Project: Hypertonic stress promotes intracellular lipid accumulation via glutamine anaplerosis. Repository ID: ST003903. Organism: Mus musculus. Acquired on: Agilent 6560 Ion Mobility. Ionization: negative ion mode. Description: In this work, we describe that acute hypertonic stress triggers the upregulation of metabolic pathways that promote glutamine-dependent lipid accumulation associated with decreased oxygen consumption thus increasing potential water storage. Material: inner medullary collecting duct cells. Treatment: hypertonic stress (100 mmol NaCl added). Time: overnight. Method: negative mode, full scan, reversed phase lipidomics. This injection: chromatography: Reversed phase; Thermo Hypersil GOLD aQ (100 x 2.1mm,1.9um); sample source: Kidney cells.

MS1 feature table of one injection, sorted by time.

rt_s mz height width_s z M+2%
774 1637.1036 1.2e4 27 1 -
775 1396.0165 9.8e3 5 1 -
776 1422.0336 1.2e4 6 1 106
776 1624.1654 9.7e3 14 1 -
776 858.5439 8.6e3 11 - -
777 1542.1249 2.3e4 11 - -
777 1490.0881 2.1e4 17 1 -
777 1613.1066 1.8e4 20 - -
777 929.5370 1.5e4 9 1 -
777 1569.1604 1.5e4 10 1 -
777 663.6252 1.3e4 12 1 -
777 1512.0734 9.3e3 17 - -
778 1568.1608 9.3e3 9 - -
778 1398.0304 8.2e3 7 - -
779 1584.1542 1.8e4 10 1 67
779 1558.1422 1.8e4 21 1 -
779 1629.1290 1.8e4 8 1 -
779 1450.0615 1.4e4 9 - -
779 662.6165 8.9e3 18 - -
779 1563.1189 7.8e3 6 - -
780 1632.1883 2.4e4 10 1 55
780 1554.1271 2.0e4 9 - -
780 1528.1164 1.9e4 9 - -
780 1596.1525 1.7e4 13 1 -
780 1451.0882 1.2e4 12 - -
780 819.5374 1.1e4 8 - -
780 1648.1766 8.2e3 11 1 -
780 1658.1869 7.8e3 5 1 -
780 1553.1078 7.8e3 8 - -
781 1440.0765 2.2e4 14 1 -
782 824.5549 1.5e4 18 - -
782 1489.1463 1.2e4 9 - -
782 1262.0402 1.2e4 4 1 -
782 612.5203 9.0e3 4 - -
783 661.6133 1.8e4 22 - -
783 1288.0549 1.4e4 5 1 -
783 1622.1664 1.4e4 15 - -
783 1452.0938 1.4e4 14 1 -
784 1515.1616 1.6e4 14 1 -
784 594.5122 1.1e4 9 - -
